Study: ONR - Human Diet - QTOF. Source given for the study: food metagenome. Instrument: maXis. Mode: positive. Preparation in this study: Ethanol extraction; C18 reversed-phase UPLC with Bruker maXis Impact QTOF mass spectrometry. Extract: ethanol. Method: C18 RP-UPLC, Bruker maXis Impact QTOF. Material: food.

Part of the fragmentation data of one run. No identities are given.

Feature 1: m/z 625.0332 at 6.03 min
393.9706 2
455.9878 2
475.9944 2
477.9897 4
540.0063 11
558.0178 3
622.0291 100
623.0321 18

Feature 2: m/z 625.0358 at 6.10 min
393.9710 2
455.9873 2
475.9954 2
477.9901 5
540.0062 11
558.0172 3
622.0289 100
623.0319 18

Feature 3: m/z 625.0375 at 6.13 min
393.9718 2
455.9871 2
475.9935 2
477.9891 4
540.0058 12
558.0164 3
622.0285 100
623.0316 17

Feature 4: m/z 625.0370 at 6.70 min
393.9702 3
455.9871 2
475.9939 3
477.9901 4
540.0063 12
558.0166 4
622.0284 100
623.0315 18

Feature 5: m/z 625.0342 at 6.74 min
393.9700 2
455.9875 2
475.9930 2
477.9900 4
540.0066 11
558.0162 4
622.0287 100
623.0314 17

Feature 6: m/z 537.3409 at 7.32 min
200.9507 5
262.9226 8
537.3391 100

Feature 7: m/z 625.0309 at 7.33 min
393.9701 3
455.9886 3
475.9937 2
477.9893 5
540.0061 11
558.0161 4
622.0286 100
623.0323 18

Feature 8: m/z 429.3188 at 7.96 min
311.2974 19
312.2981 7
427.3151 4
429.3172 100

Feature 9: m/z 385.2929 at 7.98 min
297.2741 5
324.3262 29
325.3349 5
385.2919 100

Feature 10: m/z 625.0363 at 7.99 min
393.9712 3
475.9934 3
477.9898 4
540.0065 11
558.0162 3
622.0291 100
623.0320 17

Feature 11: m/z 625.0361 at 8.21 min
393.9696 2
475.9938 3
477.9901 5
540.0059 12
558.0168 4
622.0287 100
623.0317 17

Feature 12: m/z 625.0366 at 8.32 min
393.9711 3
455.9890 2
475.9940 3
477.9893 5
540.0056 11
558.0175 4
622.0286 100
623.0316 17
